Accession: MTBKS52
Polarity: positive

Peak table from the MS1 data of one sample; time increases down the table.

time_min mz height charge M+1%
16.13 642.617 2.3e1 - -
16.13 142.992 1.2e1 - -
16.14 624.650 3.7e1 - -
16.14 616.581 3.5e1 - -
16.14 510.503 3.3e1 - -
16.14 539.538 2.9e1 - -
16.14 512.525 2.6e1 - -
16.14 680.707 2.5e1 - -
16.14 484.487 2.4e1 - -
16.14 631.595 2.1e1 - -
16.14 241.891 1.4e1 - -
16.14 571.616 9.5e0 - -
16.15 540.556 4.1e1 - -
16.15 636.637 3.7e1 - -
16.15 223.995 3.0e1 - -
16.15 658.627 2.6e1 - -
16.15 635.644 2.4e1 - -
16.15 103.958 2.4e1 - -
16.15 482.487 2.3e1 - -
16.15 561.524 1.8e1 - -
16.15 571.492 1.5e1 - -
16.15 453.792 1.1e1 - -
16.15 545.504 9.1e0 - -
16.16 310.324 2.9e1 - -
16.16 569.582 2.3e1 - -
16.16 157.089 1.4e1 - -
16.16 499.529 8.7e0 - -
16.16 113.970 8.1e0 - -
16.17 143.968 4.2e1 - -
16.17 630.603 3.7e1 - -
16.17 609.626 2.5e1 - -
16.17 641.591 1.7e1 - -
16.17 738.692 1.1e1 - -
16.18 644.616 3.2e1 - -
16.18 603.567 2.9e1 - -
16.18 589.553 2.5e1 - -
16.18 518.470 1.9e1 - -
16.18 101.013 9.1e0 - -
16.18 526.422 9.0e0 - -
16.18 100.960 6.1e0 - -
16.19 632.618 4.3e1 - -
16.19 534.512 3.4e1 - -
16.19 140.963 1.3e1 - -
16.19 236.173 7.1e0 - -
16.19 636.649 4.2e1 - -
16.19 524.524 3.3e1 - -
16.19 520.493 3.2e1 - -
16.19 679.712 1.3e1 - -
16.19 171.156 1.0e1 - -
16.20 605.582 3.5e1 - -
16.20 600.573 2.5e1 - -
16.20 186.988 1.9e1 - -
16.20 113.021 1.6e1 - -
16.20 693.699 1.4e1 - -
16.21 621.619 3.0e1 - -
16.21 766.763 5.1e0 - -
16.22 648.655 4.0e1 - -
16.22 619.601 3.4e1 - -
16.22 510.515 2.7e1 - -
16.22 521.485 1.3e1 - -
16.22 507.474 1.3e1 - -
16.22 129.993 9.1e0 - -
16.22 165.997 8.1e0 - -
16.22 763.734 7.1e0 - -
16.23 630.610 3.5e1 - -
16.23 617.581 2.2e1 - -
16.23 637.660 2.1e1 - -
16.23 284.918 1.8e1 - -
16.23 495.482 1.1e1 - -
16.24 563.539 2.8e1 - -
16.24 670.646 2.1e1 - -
16.24 656.606 2.1e1 - -
16.24 654.599 1.7e1 - -
16.24 704.725 1.6e1 - -
16.24 102.089 1.5e1 - -
16.24 533.480 1.3e1 - -
16.24 722.631 1.0e1 - -
16.24 483.495 8.1e0 - -
16.24 587.542 2.2e1 - -
16.24 715.203 1.7e1 - -
16.24 684.654 1.5e1 - -
16.24 734.788 1.2e1 - -
16.24 667.601 1.1e1 - -
16.24 142.995 9.8e0 - -
16.24 472.493 8.1e0 - -
16.25 619.614 3.2e1 - -
16.25 498.512 2.9e1 - -
16.25 674.659 2.8e1 - -
16.25 609.635 2.7e1 - -
16.25 511.505 1.6e1 - -
16.25 625.659 1.6e1 - -
16.25 217.112 1.3e1 - -
16.25 519.458 1.2e1 - -
16.25 720.650 1.0e1 - -
16.25 543.470 9.1e0 - -
16.25 185.118 7.1e0 - -
16.26 593.586 3.4e1 - -
16.26 524.532 3.4e1 - -
16.26 548.521 3.3e1 - -
16.26 406.336 2.5e1 - -
16.27 658.640 3.6e1 - -
16.27 607.594 2.8e1 - -
16.27 102.130 2.7e1 - -
16.27 647.629 2.6e1 - -
16.27 702.696 2.2e1 - -
16.27 927.261 1.7e1 - -
16.27 528.544 1.7e1 - -
16.28 579.567 4.2e1 - -
16.28 336.333 2.0e1 - -
16.28 113.018 1.7e1 - -
16.28 284.308 1.4e1 - -
16.28 485.490 8.1e0 - -
16.29 638.652 3.5e1 - -
16.29 672.662 2.2e1 - -
16.29 679.696 1.9e1 - -
16.29 559.506 1.4e1 - -
16.29 100.012 1.1e1 - -
16.30 646.634 4.1e1 - -
16.30 184.994 3.8e1 - -
16.30 664.680 3.3e1 - -
16.30 534.497 3.1e1 - -
16.30 182.198 2.7e1 - -
16.30 686.670 1.9e1 - -
16.30 570.465 1.7e1 - -
16.30 186.993 1.7e1 - -
16.30 124.093 1.4e1 - -
16.30 229.143 1.1e1 - -
16.30 565.559 2.9e1 - -
16.30 573.493 1.7e1 - -
16.30 215.133 1.7e1 - -
16.31 630.596 3.5e1 - -
16.31 674.659 3.2e1 - -
16.31 624.654 3.1e1 - -
16.31 496.484 2.4e1 1 47
16.31 684.652 1.8e1 - -
16.31 718.740 1.7e1 - -
16.31 110.026 1.4e1 - -
16.31 472.493 8.1e0 - -
16.32 539.537 2.5e1 - -
16.32 243.893 2.5e1 - -
16.33 146.987 4.3e1 - -
16.33 536.520 3.5e1 - -
16.33 141.003 2.3e1 - -
16.33 508.484 2.2e1 - -
16.33 645.610 1.9e1 - -
16.33 643.587 1.4e1 - -
16.33 721.603 1.3e1 - -
16.33 157.092 1.2e1 - -
16.33 928.275 1.2e1 - -
16.34 593.584 3.4e1 - -
16.34 548.528 3.2e1 - -
16.34 635.634 3.0e1 - -
16.34 702.702 1.8e1 - -
16.34 693.706 1.8e1 - -
16.34 525.532 1.7e1 - -
16.34 433.238 1.3e1 - -
16.35 644.620 2.9e1 - -
16.35 535.503 2.3e1 - -
16.35 589.560 2.1e1 - -
16.35 657.649 1.5e1 - -
16.35 491.441 1.2e1 - -
16.35 113.021 1.2e1 - -
16.35 624.642 3.7e1 - -
16.35 223.994 2.0e1 - -
16.35 136.027 1.7e1 - -
16.35 511.517 1.5e1 - -
16.35 170.102 1.4e1 - -
16.36 143.967 3.1e1 - -
16.36 540.553 3.0e1 - -
16.36 614.538 2.9e1 - -
16.36 111.525 1.8e1 - -
16.36 699.698 9.6e0 - -
16.37 141.965 3.6e1 - -
16.37 102.133 3.3e1 - -
16.37 182.975 2.5e1 - -
16.37 612.551 1.9e1 - -
16.37 716.224 9.1e0 - -
16.37 529.550 6.1e0 - -
16.38 102.129 3.2e1 - -
16.38 553.562 2.8e1 - -
16.38 575.536 2.6e1 - -
16.38 666.674 1.8e1 - -
16.39 607.609 3.0e1 - -
16.39 565.548 2.7e1 - -
16.39 512.525 2.4e1 - -
16.39 647.637 2.2e1 - -
16.39 482.480 2.2e1 - -
16.39 523.514 1.6e1 - -
16.39 597.637 1.5e1 - -
16.39 699.575 1.0e1 - -
16.40 679.681 1.8e1 - -
16.40 336.331 1.2e1 - -
16.40 250.184 1.0e1 - -
16.41 636.648 4.1e1 - -
16.41 660.649 4.1e1 - -
16.41 582.596 4.0e1 - -
16.41 139.993 3.7e1 - -
16.41 567.579 3.1e1 - -
16.41 243.891 2.7e1 - -
16.41 656.624 2.1e1 - -
16.41 586.548 1.9e1 - -
16.41 518.484 1.4e1 - -
16.41 136.023 1.2e1 - -
16.41 103.960 2.9e1 - -
16.41 672.633 2.5e1 - -
16.41 494.469 1.9e1 - -
16.41 695.690 9.4e0 - -
16.42 540.563 3.2e1 - -
16.42 551.541 2.5e1 - -
16.42 670.642 2.3e1 - -
16.42 535.515 1.7e1 - -
16.42 507.480 1.4e1 - -
16.42 717.692 8.1e0 - -
16.42 736.610 6.1e0 - -
16.43 560.520 3.0e1 - -
16.43 539.546 2.3e1 - -
16.43 684.630 2.1e1 - -
16.43 111.521 1.4e1 - -
16.43 740.723 1.1e1 - -
16.44 632.618 4.3e1 - -
16.44 576.550 4.2e1 - -
16.44 593.588 4.1e1 - -
16.44 146.986 4.0e1 - -
16.44 562.537 3.5e1 - -
16.44 651.657 1.9e1 - -
16.44 523.493 1.7e1 - -
16.44 640.658 1.7e1 - -
16.45 554.567 4.2e1 - -
16.45 624.218 3.1e1 - -
16.45 638.232 2.5e1 - -
16.45 702.698 2.2e1 - -
16.45 140.998 2.2e1 - -
16.45 124.089 1.2e1 - -
16.45 571.602 1.0e1 - -
16.46 576.558 3.8e1 - -
16.46 603.568 3.1e1 - -
16.46 642.601 2.9e1 - -
16.46 692.678 2.0e1 - -
16.46 631.600 1.8e1 - -
16.46 601.558 1.8e1 - -
16.46 498.509 2.6e1 1 23
16.46 607.613 2.5e1 - -
16.46 182.193 2.4e1 - -
16.46 927.271 1.5e1 - -
16.46 105.957 1.5e1 - -
16.47 678.692 3.1e1 - -
16.47 630.613 2.8e1 - -
16.47 621.624 2.6e1 - -
16.47 561.513 2.1e1 - -
16.47 157.092 1.2e1 - -
16.48 588.555 3.9e1 - -
16.48 141.973 3.2e1 - -
16.48 492.461 1.6e1 - -
16.48 250.182 1.3e1 - -
16.48 113.019 6.1e0 - -
16.49 534.510 2.3e1 - -
16.49 659.626 1.9e1 - -
16.49 696.641 1.6e1 - -
16.49 259.158 1.2e1 - -
16.49 100.094 1.0e1 - -
16.50 648.659 3.3e1 - -
16.50 672.634 2.5e1 - -
16.50 686.661 1.8e1 - -
16.50 457.345 7.1e0 - -
16.51 182.199 3.5e1 - -
16.51 184.989 2.3e1 - -
16.51 639.219 1.3e1 - -
16.52 720.705 1.4e1 - -
16.52 607.595 2.9e1 - -
16.52 324.333 2.3e1 - -
16.53 568.585 3.8e1 - -
16.53 524.526 3.4e1 - -
16.53 579.572 3.3e1 - -
16.53 680.686 2.2e1 - -
16.54 538.545 4.1e1 - -
16.54 549.519 2.8e1 - -
16.54 605.578 2.7e1 - -
16.54 555.580 1.9e1 - -
16.54 443.346 1.5e1 - -
16.54 732.738 1.5e1 - -
16.54 129.991 1.1e1 - -
16.55 618.594 3.8e1 - -
16.55 666.700 2.0e1 - -
16.55 583.606 1.4e1 - -
16.55 495.470 1.2e1 - -
16.55 613.182 1.2e1 - -
16.56 146.987 4.4e1 - -
16.56 650.647 3.9e1 - -
16.56 548.519 3.0e1 - -
16.56 561.525 1.9e1 - -
16.56 759.197 1.4e1 - -
16.56 105.958 1.4e1 - -
16.57 143.966 1.8e1 - -
16.57 612.536 2.1e1 - -
16.57 722.636 9.1e0 - -
16.57 762.734 6.9e0 - -
16.57 112.113 6.5e0 - -
16.58 634.627 4.3e1 - -
16.58 646.636 3.6e1 - -
16.58 660.641 2.9e1 - -
16.58 536.512 2.6e1 - -
16.58 672.661 2.5e1 - -
16.58 692.726 2.1e1 - -
16.58 500.525 1.3e1 - -
16.59 596.608 3.6e1 - -
16.59 510.503 2.8e1 - -
16.59 631.602 2.1e1 - -
16.59 587.527 1.9e1 - -
16.60 554.565 4.1e1 - -
16.60 568.590 3.6e1 - -
16.60 562.542 3.5e1 - -
16.60 591.561 3.1e1 - -
16.60 565.557 2.4e1 - -
16.60 621.624 2.3e1 - -
16.60 702.692 2.3e1 - -
16.60 637.647 2.3e1 - -
16.60 102.096 1.5e1 - -
16.60 250.186 1.2e1 - -
16.60 142.106 1.1e1 - -
16.60 575.425 9.1e0 - -
16.61 529.413 1.5e1 - -
16.62 591.573 3.2e1 - -
16.62 678.688 3.0e1 - -
16.62 630.598 2.8e1 - -
16.62 666.691 2.2e1 - -
16.62 585.511 1.3e1 - -
16.62 140.997 1.0e1 - -
16.63 603.570 3.2e1 - -
16.63 553.552 2.2e1 - -
16.63 629.584 1.9e1 - -
16.63 535.514 1.8e1 - -
16.63 700.681 1.7e1 - -
16.63 273.173 3.7e1 - -
16.63 662.661 3.1e1 - -
16.63 537.508 3.1e1 - -
16.63 658.620 2.9e1 - -
16.63 182.194 2.8e1 - -
16.63 703.701 1.6e1 - -
16.63 643.584 1.2e1 - -
16.63 223.995 1.0e1 - -
16.63 472.502 9.1e0 - -
16.64 676.671 3.0e1 - -
16.64 609.611 2.9e1 - -
16.64 635.638 2.6e1 - -
16.64 546.509 2.2e1 - -
16.64 642.607 1.9e1 - -
16.66 612.550 1.8e1 - -
16.66 280.173 1.7e1 - -
16.66 406.334 1.7e1 - -
16.66 716.705 1.2e1 - -
16.67 184.989 1.6e1 - -
16.67 480.456 1.1e1 - -
16.67 226.958 1.0e1 - -
16.68 590.580 3.6e1 - -
16.68 593.587 2.7e1 - -
16.68 616.594 2.6e1 - -
16.68 525.529 1.9e1 - -
16.68 714.710 1.6e1 - -
16.68 557.482 1.2e1 - -
16.68 500.526 1.0e1 - -
16.68 173.086 8.6e0 - -
16.68 621.613 3.0e1 - -
16.68 602.580 2.9e1 - -
16.68 628.580 1.4e1 - -
16.68 274.180 6.1e0 - -
16.69 632.621 3.8e1 - -
16.69 624.634 2.7e1 - -
16.69 623.634 2.6e1 - -
16.69 534.499 2.1e1 - -
16.69 617.591 1.8e1 - -
16.69 100.509 1.0e1 - -
16.70 602.569 3.4e1 - -
16.70 519.465 1.4e1 - -
16.70 339.349 1.2e1 - -
16.70 170.105 1.1e1 - -
16.71 494.484 1.8e1 - -
16.71 704.694 1.7e1 - -
16.71 649.668 1.4e1 - -
16.71 142.101 9.1e0 - -
16.71 354.305 9.1e0 - -
16.72 552.550 3.6e1 - -
16.72 646.624 2.7e1 - -
16.72 702.691 2.2e1 - -
16.72 586.553 2.2e1 - -
16.72 717.722 1.2e1 - -
16.72 506.460 1.2e1 - -
16.73 650.674 4.2e1 - -
16.73 680.693 2.4e1 - -
16.73 633.622 2.3e1 - -
16.73 355.291 1.4e1 - -
16.73 557.593 5.1e0 - -
16.73 338.343 4.2e1 - -
16.73 525.522 2.2e1 - -
16.73 512.519 2.2e1 - -
16.73 589.540 2.1e1 - -
16.73 654.618 1.9e1 - -
16.73 561.528 1.8e1 - -
16.73 700.673 1.7e1 - -
16.73 715.184 9.9e0 - -
16.74 662.656 3.5e1 - -
